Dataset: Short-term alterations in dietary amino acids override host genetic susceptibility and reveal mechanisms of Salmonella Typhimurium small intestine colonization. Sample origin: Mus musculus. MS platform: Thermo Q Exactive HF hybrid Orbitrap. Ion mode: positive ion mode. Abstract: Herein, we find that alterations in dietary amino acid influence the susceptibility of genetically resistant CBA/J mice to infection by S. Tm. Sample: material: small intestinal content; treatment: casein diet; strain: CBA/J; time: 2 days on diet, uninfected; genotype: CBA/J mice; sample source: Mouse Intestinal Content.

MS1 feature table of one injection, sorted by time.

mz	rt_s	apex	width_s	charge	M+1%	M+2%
362.0858	460	3.6e5	5	1	18	-
622.3170	462	3.6e5	5	1	28	5
600.3351	462	3.2e5	5	1	27	-
374.1822	463	1.4e6	5	-	-	-
370.1972	463	3.6e5	5	-	-	-
943.4727	463	3.7e5	5	1	46	13
373.2808	464	6.9e5	5	-	-	-
494.8116	464	4.2e5	11	-	-	-
487.2333	465	9.1e5	5	1	21	3
227.1026	465	6.6e5	20	1	12	-
304.1502	465	4.4e5	6	1	14	-
173.0922	466	4.9e5	11	-	-	-
431.2136	466	2.6e6	5	1	19	3
477.2191	466	6.5e5	5	1	21	5
577.2827	466	6.0e5	5	-	-	-
459.2560	466	4.2e5	6	1	21	-
594.3244	466	3.2e5	5	-	-	-
363.1872	466	1.5e6	5	-	-	-
286.1509	466	3.8e5	5	1	16	-
334.1607	467	5.2e5	6	1	16	-
147.0765	467	2.6e6	2	-	-	-
385.1691	467	4.4e5	5	-	-	-
148.0604	468	2.8e6	1	-	-	-
169.0584	468	1.1e6	1	-	-	-
252.1441	468	4.1e5	6	-	-	-
366.2134	469	5.3e5	6	1	20	-
188.0352	469	5.1e5	4	1	7	-
84.0448	469	3.3e6	1	-	-	-
118.0862	469	9.0e5	8	-	-	-
361.1979	469	7.5e5	4	1	16	-
367.1610	470	1.3e6	5	1	18	-
416.1926	470	4.9e5	16	-	-	-
206.1024	470	2.6e6	12	-	-	-
537.2278	470	1.8e6	4	-	-	-
302.1345	470	1.1e6	5	-	-	-
405.1978	470	9.6e5	5	-	-	-
614.3869	471	9.0e5	5	1	35	6
538.2315	471	4.2e5	5	1	14	-
516.2496	471	1.1e6	6	-	-	-
602.2778	471	1.0e6	5	1	30	6
169.0584	471	2.4e6	4	1	6	-
201.0869	471	1.4e6	2	-	-	-
341.1818	471	5.7e5	12	-	-	-
293.1453	472	4.1e5	4	-	-	-
750.3510	472	3.6e5	4	-	-	-
374.2032	472	3.3e5	6	1	24	-
267.1087	472	7.3e5	4	-	-	-
290.1344	472	4.8e5	5	-	-	-
326.1820	472	4.5e5	6	-	-	-
241.0794	472	3.7e5	4	-	-	-
219.0975	473	1.8e6	6	1	9	-
101.0710	473	1.0e6	6	-	-	-
454.1850	473	5.2e5	4	-	-	-
103.0584	473	3.3e5	5	-	-	-
206.1023	473	2.6e6	2	-	-	-
85.0288	473	4.6e5	5	-	-	-
201.0870	473	1.8e6	4	1	11	-
642.2514	473	9.0e5	5	1	33	-
171.0764	473	3.8e5	6	-	-	-
682.3512	473	3.7e5	4	-	-	-
274.1395	473	3.3e5	11	-	-	-
106.0498	474	5.9e5	1	-	-	-
226.1188	475	4.6e5	13	-	-	-
446.2243	475	7.7e5	5	1	18	-
245.1324	475	4.1e5	5	-	-	-
148.0576	475	1.3e6	2	-	-	-
322.1872	475	7.3e5	6	1	22	-
170.0424	475	7.0e5	6	-	-	-
546.2880	476	7.2e5	4	1	27	-
556.8027	476	3.8e5	5	2	61	-
148.0732	476	4.1e5	3	-	-	-
660.4286	476	1.0e6	5	1	37	-
595.3559	476	8.7e5	5	1	23	-
342.1559	476	6.3e5	5	1	26	-
289.1504	476	5.6e5	6	1	18	-
563.2668	476	3.8e5	5	1	26	-
162.0761	477	1.8e6	3	-	-	-
468.2563	477	3.6e5	5	-	-	-
538.2637	477	7.4e5	5	-	-	-
287.1171	477	2.7e6	4	1	12	-
229.1183	477	4.2e5	6	-	-	-
393.1977	477	3.7e5	4	1	21	-
416.2864	477	3.2e5	6	-	-	-
206.1023	478	3.5e6	4	1	10	-
218.1135	478	2.5e6	1	-	-	-
361.1979	478	1.3e6	4	1	21	-
266.1233	478	1.2e6	14	1	13	-
365.2181	478	5.6e5	5	1	22	-
429.7374	478	3.7e5	5	-	-	-
191.1026	478	1.6e6	4	1	8	-
131.0534	478	1.1e6	2	-	-	-
88.0397	478	1.0e6	3	-	-	-
490.1765	478	1.0e6	6	1	19	-
538.7654	478	4.4e5	5	-	-	-
564.2511	478	4.1e5	5	1	29	-
333.1766	478	1.1e6	4	1	16	-
333.1918	478	1.1e6	4	1	22	-
331.2337	478	4.4e5	5	1	21	-
360.1875	479	5.4e5	6	1	16	-
131.0532	479	8.5e5	2	-	-	-
200.1030	479	8.1e5	4	-	-	-
469.2768	479	5.2e5	5	1	26	-
448.1660	479	3.8e5	4	-	-	-
162.0761	479	2.6e6	3	-	-	-
133.0608	479	2.1e6	1	-	-	-
118.0861	480	1.0e6	10	-	-	-
104.1071	480	7.4e5	2	1	6	-
303.1450	480	4.3e5	5	-	-	-
368.2291	480	4.9e5	6	-	-	-
677.2985	481	6.5e5	5	1	31	10
622.2080	481	5.3e5	3	1	25	-
591.3500	481	3.0e6	5	1	32	6
162.0761	481	2.5e6	1	-	-	-
280.0920	481	2.0e6	5	-	-	-
104.1071	481	7.6e5	3	-	-	-
248.1241	481	3.7e5	6	-	-	-
382.1695	481	4.5e5	11	-	-	-
155.0427	481	1.9e6	2	-	-	-
357.2494	482	1.3e6	10	1	18	-
744.3883	482	4.4e5	8	-	-	-
356.1814	482	7.6e5	5	1	21	-
700.3508	482	7.6e5	5	-	-	-
475.1769	482	6.2e5	9	1	21	-
448.2587	483	7.8e5	5	1	22	6
221.1132	483	4.4e5	6	1	11	-
198.1238	483	2.5e6	5	1	11	-
116.0342	483	8.3e5	3	-	-	-
565.2253	483	3.3e5	4	-	-	-
87.0557	484	1.2e6	3	-	-	-
561.8112	484	3.4e5	5	2	58	-
84.0448	484	6.6e5	6	-	-	-
375.1873	484	5.9e5	6	-	-	-
326.1821	484	5.1e5	15	-	-	-
688.3874	484	5.0e5	5	1	38	-
276.1190	484	3.7e5	5	1	13	-
397.1693	485	4.9e5	5	1	20	-
536.2540	485	4.0e5	5	2	64	-
260.1969	485	3.3e6	5	1	12	-
342.1271	485	3.6e5	4	1	17	-
118.0862	486	9.1e5	8	-	-	-
359.2651	486	8.1e5	5	1	19	-
180.0867	486	8.1e5	12	-	-	-
320.1451	486	1.0e6	6	1	13	-
497.1588	486	4.9e5	4	1	19	-
177.0871	486	1.7e6	2	-	-	-
286.1397	486	7.1e5	7	1	15	-
505.2867	486	3.7e5	5	1	25	-
288.2029	487	1.7e6	5	1	13	-
461.2141	487	1.3e6	4	-	-	-
148.0604	487	2.9e6	2	-	-	-
347.1923	487	5.0e5	5	1	19	-
269.1607	488	1.0e6	4	1	14	-
423.2348	488	6.7e5	5	1	20	-
331.2338	488	3.2e5	6	-	-	-
707.2212	488	1.8e6	4	1	25	8
112.0868	488	1.8e6	4	1	7	-
95.0606	488	6.1e5	6	1	5	-
304.1502	489	5.0e5	5	1	13	-
568.1959	489	3.2e5	5	-	-	-
176.1030	489	2.2e6	2	-	-	-
159.0765	489	1.2e6	2	-	-	-
204.0980	489	1.8e6	5	1	8	-
566.1696	489	3.4e5	5	-	-	-
319.1400	490	1.9e6	5	-	-	-
226.0798	490	1.2e6	6	1	8	-
231.1169	490	2.2e6	5	1	4	-
112.0868	490	1.3e6	2	-	-	-
333.1919	490	5.6e5	5	-	-	-
433.2040	490	3.4e5	4	1	17	-
252.0954	491	6.7e5	5	-	-	-
405.2091	491	4.0e5	4	1	15	-
198.0850	492	1.5e6	2	1	7	-
118.0861	492	8.9e5	14	-	-	-
159.0765	492	2.8e6	7	-	-	-
221.1132	492	7.6e5	7	1	10	-
475.2510	492	3.5e5	5	1	26	-
462.2192	492	1.2e6	5	1	18	4
492.2299	492	8.7e5	5	1	20	-
391.1821	492	5.0e5	6	1	20	-
198.0850	493	1.6e6	2	1	7	-
356.1426	493	4.5e5	3	1	13	-
585.3717	493	4.1e5	6	-	-	-
180.0867	493	2.9e6	1	-	-	-
110.0711	494	3.5e5	6	-	-	-
85.0288	494	9.9e5	1	-	-	-
334.1607	495	3.4e6	5	1	13	2
361.1713	495	1.0e6	6	-	-	-
393.1977	495	6.8e5	5	1	15	-
523.1760	495	6.1e5	3	1	21	-
509.2718	495	5.6e5	5	-	-	-
437.2505	495	4.2e5	8	1	28	-
145.0496	495	1.8e6	1	-	-	-
144.0656	495	3.3e6	2	-	-	-
202.0686	495	3.2e6	1	-	-	-
163.0600	495	7.7e5	1	-	-	-
229.1295	496	1.5e6	6	1	11	-
417.1976	496	6.7e5	5	1	18	-
680.2728	496	3.7e5	4	1	31	-
616.2756	496	3.2e5	5	1	36	-
501.1937	496	3.0e6	4	1	20	4
